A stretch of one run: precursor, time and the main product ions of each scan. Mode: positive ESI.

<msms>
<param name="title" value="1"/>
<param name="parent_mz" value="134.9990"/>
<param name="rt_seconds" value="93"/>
<x>98.979 102.092 103.040 105.035 105.072 106.072 107.052 107.087 108.003 108.052 108.083 109.013 114.104 115.057 116.038 116.072 116.112 116.987 117.057 117.074 117.091 118.034 118.070 119.053 119.088 120.045 120.058 120.083 120.986 121.036 121.091 133.030 135.000</x>
<abundance>2 9 15 5 20 11 87 33 3 2 9 100 3 9 3 31 4 6 7 26 11 3 12 4 8 4 3 11 3 2 11 16 13</abundance>
</msms>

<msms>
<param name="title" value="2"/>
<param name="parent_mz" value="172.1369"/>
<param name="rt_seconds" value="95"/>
<x>107.088 109.066 109.103 111.082 112.087 112.968 113.061 114.093 116.109 116.988 119.089 123.083 125.099 126.948 127.079 128.947 134.999 135.119 137.099 137.135 139.115 140.118 140.954 141.017 141.095 144.950 153.012 153.133 154.132 155.073 155.110 156.110 157.967 158.966 159.026 162.960</x>
<abundance>12 10 100 22 8 43 12 20 10 10 23 8 21 68 8 12 12 12 54 15 18 9 14 50 13 26 13 8 13 12 72 9 23 61 13 17</abundance>
</msms>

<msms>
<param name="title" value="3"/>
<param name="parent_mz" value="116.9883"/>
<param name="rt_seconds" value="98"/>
<x>98.078 98.962 99.046 100.078 100.114 101.062 115.057</x>
<abundance>3 2 11 39 100 7 12</abundance>
</msms>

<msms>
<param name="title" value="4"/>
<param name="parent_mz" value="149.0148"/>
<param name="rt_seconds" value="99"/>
<x>98.977 102.057 103.055 104.060 105.036 105.072 106.070 106.087 107.077 113.061 114.093 115.040 115.078 116.074 116.987 117.074 117.091 121.031 121.067 121.102 122.097 123.082 130.055 130.089 131.052 131.084 132.058 132.083 132.105 133.031 133.066 133.108 134.999 135.959 138.998 147.048</x>
<abundance>6 4 18 4 31 8 5 4 11 16 8 14 9 36 7 5 6 7 8 17 5 5 13 9 100 12 8 13 45 5 11 4 10 4 6 5</abundance>
</msms>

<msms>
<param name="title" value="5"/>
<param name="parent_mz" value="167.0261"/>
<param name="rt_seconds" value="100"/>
<x>105.036 111.023 116.989 120.083 120.983 134.999 138.995 139.054 153.010</x>
<abundance>4 100 9 5 3 12 4 9 15</abundance>
</msms>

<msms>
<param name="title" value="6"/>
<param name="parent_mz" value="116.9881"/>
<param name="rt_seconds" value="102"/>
<x>99.047 100.045 100.077 100.114 101.064 101.121 102.006 114.010 114.091 115.057</x>
<abundance>5 2 29 100 3 2 2 2 2 21</abundance>
</msms>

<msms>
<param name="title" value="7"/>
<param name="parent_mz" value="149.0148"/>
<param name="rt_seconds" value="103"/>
<x>102.056 103.057 104.060 105.036 105.072 106.038 107.075 113.024 113.062 114.058 114.094 115.040 115.078 116.073 116.106 116.987 117.061 117.077 121.032 121.068 121.102 122.100 123.082 130.051 130.090 131.052 131.089 132.064 132.083 132.104 133.034 133.067 133.086 134.962 134.999 138.992</x>
<abundance>7 20 5 42 16 5 13 6 12 8 12 14 12 46 4 6 7 6 14 10 16 6 6 15 12 100 16 9 11 54 7 10 7 4 9 4</abundance>
</msms>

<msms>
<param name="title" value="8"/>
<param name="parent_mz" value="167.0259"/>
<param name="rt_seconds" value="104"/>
<x>105.035 111.023 116.988 120.083 120.983 134.999 135.047 138.994 139.054 153.010</x>
<abundance>4 100 9 5 3 13 3 5 9 16</abundance>
</msms>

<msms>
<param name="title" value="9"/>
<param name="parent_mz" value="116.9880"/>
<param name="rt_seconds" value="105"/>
<x>98.082 99.045 100.077 100.114 100.991 101.063 115.056</x>
<abundance>2 7 37 100 2 5 19</abundance>
</msms>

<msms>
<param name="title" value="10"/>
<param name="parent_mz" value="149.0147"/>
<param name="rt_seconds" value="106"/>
<x>98.976 99.940 103.057 104.059 105.036 105.072 106.087 107.075 113.064 114.064 114.095 115.041 115.079 116.045 116.073 116.988 117.073 117.093 117.947 120.088 121.031 121.066 121.103 122.101 130.054 130.086 130.127 131.025 131.052 131.087 132.061 132.105 133.031 133.064 133.085 134.998</x>
<abundance>8 4 16 5 50 12 5 16 8 5 10 16 8 4 41 7 11 5 4 5 11 12 15 7 17 11 5 4 100 14 11 54 5 14 7 9</abundance>
</msms>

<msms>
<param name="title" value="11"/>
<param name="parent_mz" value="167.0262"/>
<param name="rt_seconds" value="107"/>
<x>105.036 111.023 116.988 120.083 120.983 121.086 134.999 135.047 138.994 139.028 139.054 153.010</x>
<abundance>5 100 12 7 4 2 16 3 6 2 9 20</abundance>
</msms>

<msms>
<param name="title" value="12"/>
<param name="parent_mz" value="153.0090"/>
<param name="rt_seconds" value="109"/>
<x>98.978 102.972 103.006 105.071 106.072 106.966 107.051 107.088 109.067 109.103 111.045 111.081 116.988 117.071 117.093 120.021 120.047 120.983 121.021 121.041 122.063 125.062 125.098 134.962 134.999 135.046 135.082 135.104 136.051 136.078 136.108 137.058 138.034 138.994 139.030 153.010</x>
<abundance>4 5 2 3 3 7 3 9 4 7 2 4 56 3 6 3 4 27 8 17 2 3 4 8 77 20 9 24 3 8 4 2 3 34 13 100</abundance>
</msms>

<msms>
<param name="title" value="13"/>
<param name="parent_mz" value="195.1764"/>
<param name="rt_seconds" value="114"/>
<x>103.958 105.937 117.938 118.945 119.953 121.104 123.948 131.953 133.969 135.949 136.956 149.015 149.965 153.962 154.967 161.100 163.043 163.078 163.981 167.026 167.976 177.168 181.991</x>
<abundance>2 22 4 3 4 4 20 5 3 3 9 5 20 2 4 2 3 3 3 9 100 13 23</abundance>
</msms>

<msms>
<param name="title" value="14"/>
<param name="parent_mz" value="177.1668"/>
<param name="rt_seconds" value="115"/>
<x>100.960 101.061 105.072 107.088 109.102 111.046 112.993 115.078 116.073 117.073 121.031 121.103 122.107 127.052 129.057 131.004 131.089 135.121 141.092 143.074 144.068 144.950 145.038 145.077 148.947 149.026 150.031 158.966 159.083 161.085 162.962 163.049 164.049 166.957 167.027 177.167</x>
<abundance>5 5 5 16 5 23 6 26 5 13 6 46 5 8 48 8 15 10 7 21 7 4 5 5 6 100 9 10 25 23 17 51 8 5 36 53</abundance>
</msms>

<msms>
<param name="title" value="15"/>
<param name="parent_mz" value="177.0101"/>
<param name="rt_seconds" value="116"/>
<x>100.961 101.062 107.088 109.104 111.047 112.994 113.073 115.078 116.076 117.073 121.030 121.104 127.052 127.077 129.057 131.005 131.088 135.119 141.092 143.073 144.070 145.040 145.074 145.125 148.945 149.026 150.028 158.157 158.966 159.084 161.089 162.962 163.049 164.051 166.959 167.027</x>
<abundance>6 5 16 4 13 5 4 18 5 11 6 39 8 4 40 8 16 10 6 18 9 5 4 5 5 100 5 5 10 19 14 12 48 5 5 38</abundance>
</msms>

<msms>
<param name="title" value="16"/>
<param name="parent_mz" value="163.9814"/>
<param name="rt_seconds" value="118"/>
<x>101.010 101.061 105.036 107.076 111.047 111.119 115.042 115.077 117.073 117.948 118.946 119.021 119.088 120.104 121.067 122.070 122.099 129.057 129.130 132.083 132.961 133.032 135.959 136.956 137.032 145.068 146.069 147.048 147.080 149.033 149.975 150.033 150.972 151.048 153.970 154.967</x>
<abundance>43 13 62 14 20 19 66 40 36 20 16 88 24 32 40 14 72 52 15 20 16 26 24 48 100 40 18 73 50 32 16 16 69 31 39 46</abundance>
</msms>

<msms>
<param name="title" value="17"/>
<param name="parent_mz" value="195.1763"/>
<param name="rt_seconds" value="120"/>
<x>103.957 105.937 107.088 117.938 118.945 119.953 121.104 123.948 131.954 133.969 135.949 136.956 137.135 149.015 149.965 153.961 154.967 161.100 163.042 163.078 163.980 167.027 167.975 177.011 177.168 181.991</x>
<abundance>2 22 2 4 3 4 6 21 5 3 3 9 2 5 21 2 4 3 3 3 3 9 100 2 17 23</abundance>
</msms>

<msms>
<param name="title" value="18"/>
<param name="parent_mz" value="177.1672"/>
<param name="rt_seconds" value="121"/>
<x>100.960 101.061 107.088 109.103 111.046 112.993 115.078 117.073 121.031 121.103 122.107 127.052 127.077 129.057 131.007 131.088 135.119 141.092 143.074 144.068 144.951 145.037 145.077 148.947 149.026 150.031 158.967 159.084 159.115 161.086 162.108 162.961 163.049 164.048 167.026 177.168</x>
<abundance>5 8 19 9 23 4 25 12 8 54 5 6 5 49 5 15 12 7 26 8 6 5 4 6 100 8 8 23 7 20 5 13 50 9 30 64</abundance>
</msms>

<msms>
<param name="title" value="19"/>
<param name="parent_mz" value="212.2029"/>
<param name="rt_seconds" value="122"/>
<x>105.035 107.087 109.103 111.023 113.099 121.104 133.089 134.999 135.119 137.135 139.054 139.114 149.015 149.063 149.135 151.100 152.973 153.010 165.007 166.990 167.025 167.086 169.975 170.982 177.011 177.129 177.168 178.171 179.026 179.975 181.005 183.022 184.999 195.021 195.126 198.995</x>
<abundance>8 26 18 7 8 83 31 7 25 24 7 8 10 14 7 7 8 11 7 18 25 10 9 9 7 11 100 11 12 8 11 8 12 22 47 8</abundance>
</msms>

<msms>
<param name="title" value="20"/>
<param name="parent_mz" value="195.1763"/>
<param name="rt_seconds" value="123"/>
<x>103.958 105.937 117.937 118.945 119.953 121.103 123.948 131.954 133.969 135.949 136.956 137.135 149.015 149.964 153.961 154.967 161.100 163.043 163.079 163.980 167.026 167.975 177.167 181.991</x>
<abundance>2 22 4 3 5 5 21 5 3 3 9 2 5 20 2 4 2 3 3 3 9 100 14 23</abundance>
</msms>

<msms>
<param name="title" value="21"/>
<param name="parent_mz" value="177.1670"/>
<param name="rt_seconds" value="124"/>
<x>100.960 101.063 107.088 109.104 111.046 112.994 113.072 115.077 116.073 117.072 121.031 121.104 122.106 127.077 129.057 131.004 131.087 135.120 141.093 143.074 144.068 144.948 145.079 145.964 148.946 149.026 150.027 158.966 159.082 159.116 161.087 162.961 163.048 164.050 167.027 177.167</x>
<abundance>5 12 21 9 22 5 5 22 6 14 10 57 7 5 91 7 15 13 9 21 9 6 5 5 6 100 7 9 25 5 20 15 53 7 35 65</abundance>
</msms>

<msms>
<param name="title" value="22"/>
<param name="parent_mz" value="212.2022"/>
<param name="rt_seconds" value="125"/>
<x>105.036 107.087 109.104 111.023 113.100 121.103 133.088 134.998 135.120 137.135 139.054 139.114 149.016 149.062 149.135 150.065 152.973 153.009 165.007 166.989 167.024 167.086 169.973 170.983 177.010 177.128 177.168 178.171 179.027 179.977 181.006 183.022 184.998 195.021 195.126 198.997</x>
<abundance>8 25 18 19 8 87 36 8 22 21 16 9 12 13 7 7 9 13 10 21 32 21 7 10 9 10 100 9 14 7 14 10 12 31 43 9</abundance>
</msms>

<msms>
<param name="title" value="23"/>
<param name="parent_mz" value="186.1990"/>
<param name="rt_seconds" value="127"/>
<x>105.072 107.088 109.067 109.103 111.083 113.022 114.094 115.124 119.088 122.941 123.082 123.119 124.121 125.099 131.089 133.104 134.107 137.101 140.950 141.016 141.141 151.115 152.951 153.008 154.969 155.108 155.156 157.974 158.962 159.027 169.089 169.126 171.984 172.979 173.122 186.195</x>
<abundance>24 67 12 50 19 7 8 7 5 5 7 42 6 7 5 100 7 6 10 73 25 44 6 7 16 6 7 6 24 8 6 13 7 51 7 14</abundance>
</msms>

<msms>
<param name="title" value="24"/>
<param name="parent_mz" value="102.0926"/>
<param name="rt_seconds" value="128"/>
<x>101.080 102.055 102.093 102.130</x>
<abundance>14 1 100 50</abundance>
</msms>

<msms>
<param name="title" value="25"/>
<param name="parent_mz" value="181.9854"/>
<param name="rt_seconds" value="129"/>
<x>99.937 102.950 104.964 105.036 105.937 116.989 117.945 118.945 119.051 119.953 123.046 123.948 131.957 132.960 134.998 135.958 136.078 136.956 138.994 139.021 147.047 149.027 149.969 150.972 153.010 153.969 154.968 163.043 163.980 165.011 165.058 166.990 167.025 167.058 167.976 168.982</x>
<abundance>4 5 4 26 27 5 4 5 4 6 12 29 5 4 6 8 15 16 3 7 3 6 19 25 8 9 10 3 3 14 5 4 4 3 100 14</abundance>
</msms>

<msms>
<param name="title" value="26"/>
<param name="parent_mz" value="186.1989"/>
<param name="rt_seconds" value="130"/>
<x>105.072 107.088 109.067 109.104 111.082 113.022 114.093 115.125 121.103 123.006 123.084 123.119 125.099 127.077 129.141 133.104 134.107 137.099 140.952 141.017 141.141 151.114 152.951 153.010 154.969 155.109 155.157 158.963 159.028 169.091 169.125 170.983 171.983 172.980 173.121 186.199</x>
<abundance>24 71 12 50 18 6 8 17 5 9 8 55 8 5 13 100 9 7 12 69 61 48 5 7 17 6 20 25 11 7 13 7 7 49 6 31</abundance>
</msms>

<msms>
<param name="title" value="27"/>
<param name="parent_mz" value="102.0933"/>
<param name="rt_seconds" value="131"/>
<x>100.082 102.093</x>
<abundance>1 100</abundance>
</msms>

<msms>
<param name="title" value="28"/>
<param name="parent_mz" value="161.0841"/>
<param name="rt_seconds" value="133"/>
<x>100.078 101.062 105.072 107.088 111.046 115.017 115.056 115.078 116.073 116.109 117.073 118.043 119.087 125.061 125.099 127.037 127.078 127.115 128.065 129.034 129.057 129.093 129.130 130.057 133.033 133.067 133.102 134.070 143.088 143.109 144.068 144.113 145.070 145.125 147.044 151.049</x>
<abundance>3 53 12 4 22 3 9 31 11 7 15 5 6 4 13 11 11 6 6 6 100 9 4 10 4 95 6 6 14 20 68 6 5 5 5 5</abundance>
</msms>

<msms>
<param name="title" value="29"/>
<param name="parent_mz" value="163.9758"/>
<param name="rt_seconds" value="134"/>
<x>99.939 101.011 105.035 106.039 111.047 111.119 115.041 115.078 117.072 117.948 118.944 119.022 119.087 120.104 121.067 122.099 129.058 129.129 130.066 132.961 133.034 135.960 136.956 137.032 145.068 146.070 147.047 147.066 147.082 149.032 149.974 150.033 150.971 151.045 153.970 154.967</x>
<abundance>12 44 67 14 16 14 74 31 42 18 17 81 17 30 31 61 42 13 12 15 17 34 51 100 44 19 62 29 34 35 14 16 77 30 31 34</abundance>
</msms>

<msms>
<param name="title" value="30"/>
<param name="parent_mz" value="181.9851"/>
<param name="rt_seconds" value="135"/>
<x>99.937 102.950 105.036 105.937 116.988 117.945 118.944 119.051 119.953 123.047 123.082 123.948 131.958 132.962 134.999 135.958 136.079 136.956 138.994 139.021 147.047 149.026 149.970 150.972 153.010 153.969 154.967 163.042 163.980 165.010 165.059 166.989 167.022 167.058 167.976 168.982</x>
<abundance>4 5 28 27 5 5 4 4 5 12 3 29 4 4 7 8 15 16 4 6 3 7 20 27 10 9 10 4 3 17 4 4 4 3 100 16</abundance>
</msms>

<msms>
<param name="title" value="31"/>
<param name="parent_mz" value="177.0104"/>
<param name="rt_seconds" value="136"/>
<x>100.960 101.062 107.088 109.104 111.046 112.993 113.072 115.077 116.077 117.073 121.032 121.103 127.054 129.057 131.004 131.089 135.083 135.120 141.094 143.073 144.069 144.950 145.038 148.944 149.026 150.029 158.966 159.083 159.115 161.084 162.105 162.961 163.048 164.050 167.028 177.012</x>
<abundance>5 10 21 6 15 5 4 16 6 8 5 52 5 75 8 14 4 11 7 13 7 5 5 5 100 5 8 21 7 17 4 10 47 5 35 4</abundance>
</msms>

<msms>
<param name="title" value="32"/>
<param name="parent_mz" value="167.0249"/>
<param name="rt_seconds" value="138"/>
<x>105.036 111.023 116.988 120.083 120.983 134.999 138.994 139.054 153.010</x>
<abundance>2 100 8 3 3 11 4 9 14</abundance>
</msms>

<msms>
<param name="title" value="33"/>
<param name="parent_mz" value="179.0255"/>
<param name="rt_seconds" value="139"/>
<x>105.036 111.047 115.078 117.071 119.088 120.084 121.068 129.057 130.061 133.019 133.035 133.066 133.103 143.073 145.068 147.000 147.044 147.993 150.028 150.971 151.031 151.045 160.962 161.033 161.061 161.097 161.135 162.101 163.079 163.135 165.011 165.981 166.003 168.984 169.041 179.027</x>
<abundance>66 11 13 6 39 8 24 30 12 9 9 10 8 13 8 12 8 7 6 19 33 31 8 25 17 31 22 6 63 19 81 21 16 9 13 100</abundance>
</msms>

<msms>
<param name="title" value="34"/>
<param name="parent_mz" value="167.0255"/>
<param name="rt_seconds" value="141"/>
<x>105.036 111.023 116.988 120.083 120.983 134.999 135.047 138.994 139.054 153.010 167.026</x>
<abundance>4 100 13 4 5 18 2 6 9 22 2</abundance>
</msms>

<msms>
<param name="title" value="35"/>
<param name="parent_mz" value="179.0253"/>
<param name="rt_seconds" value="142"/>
<x>101.063 105.036 111.045 115.077 117.073 119.088 120.086 121.068 129.057 130.060 133.037 133.067 143.073 145.067 147.000 147.047 147.994 148.078 150.972 151.031 151.043 160.965 161.033 161.062 161.097 161.135 162.028 162.096 163.078 163.136 165.011 165.979 166.004 168.983 169.042 179.027</x>
<abundance>9 78 16 16 9 52 11 32 47 12 19 14 19 9 13 11 9 9 25 35 33 12 39 27 41 34 9 9 86 21 95 35 18 10 15 100</abundance>
</msms>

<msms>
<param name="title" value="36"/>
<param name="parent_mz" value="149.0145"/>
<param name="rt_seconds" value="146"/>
<x>98.978 102.057 103.056 105.036 105.073 106.070 107.084 113.062 114.062 114.093 115.041 115.079 116.043 116.072 116.988 117.057 117.073 120.085 121.031 121.067 121.104 122.098 123.083 130.052 130.089 131.052 131.086 132.057 132.084 132.104 133.033 133.067 133.094 134.999 135.959 138.994</x>
<abundance>16 8 27 35 10 5 12 9 6 6 12 11 6 43 11 10 9 4 9 9 26 5 6 14 14 100 17 10 13 47 8 12 5 23 9 7</abundance>
</msms>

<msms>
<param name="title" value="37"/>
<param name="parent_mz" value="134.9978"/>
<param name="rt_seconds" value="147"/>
<x>98.979 98.984 100.049 102.093 103.041 103.097 105.073 106.071 107.052 107.088 108.004 108.054 108.082 109.012 115.058 116.073 116.988 117.075 118.068 118.084 119.038 119.087 120.059 120.081 120.095 120.983 121.059 121.090 121.968 133.030 134.999</x>
<abundance>3 3 2 11 11 2 13 9 53 21 3 4 11 100 4 37 14 17 5 5 3 7 2 8 4 3 3 13 4 14 18</abundance>
</msms>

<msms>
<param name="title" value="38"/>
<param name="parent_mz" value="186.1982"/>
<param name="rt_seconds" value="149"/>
<x>105.072 107.088 108.091 109.067 109.103 111.083 113.022 114.094 115.125 121.104 123.083 123.119 125.097 129.142 131.087 133.104 134.107 137.099 140.950 141.017 141.141 151.115 152.954 152.966 153.010 154.968 155.158 158.962 159.026 169.088 169.126 170.983 171.983 172.980 173.123 186.195</x>
<abundance>27 76 9 15 53 15 6 8 7 7 8 51 7 6 6 100 9 6 11 90 29 45 6 6 8 16 10 20 9 7 15 6 7 52 7 17</abundance>
</msms>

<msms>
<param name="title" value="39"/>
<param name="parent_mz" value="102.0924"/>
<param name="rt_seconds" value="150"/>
<x>101.060 101.081 101.108 102.060 102.093 102.129</x>
<abundance>1 12 1 1 100 46</abundance>
</msms>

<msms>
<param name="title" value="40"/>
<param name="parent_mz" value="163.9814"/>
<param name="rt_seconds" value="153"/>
<x>101.010 105.036 111.046 111.119 115.043 115.077 117.072 117.948 118.945 119.021 119.088 120.105 121.066 122.099 123.084 129.057 129.130 130.066 132.083 132.961 133.033 135.959 136.956 137.033 145.067 146.070 147.047 147.079 149.032 149.975 150.033 150.972 151.007 151.048 153.972 154.966</x>
<abundance>44 56 20 15 40 26 25 15 18 70 16 34 31 59 11 47 13 13 12 15 20 26 50 100 40 17 48 39 33 16 18 89 11 31 19 35</abundance>
</msms>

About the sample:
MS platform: Bruker qTOF
Preparation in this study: 1 micromolar amino acid standard mix analysed on a Bruker HD qTOF.
Run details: run type: standard; material: amino acid standard mix, 1 micromolar
Study: amino acid standard
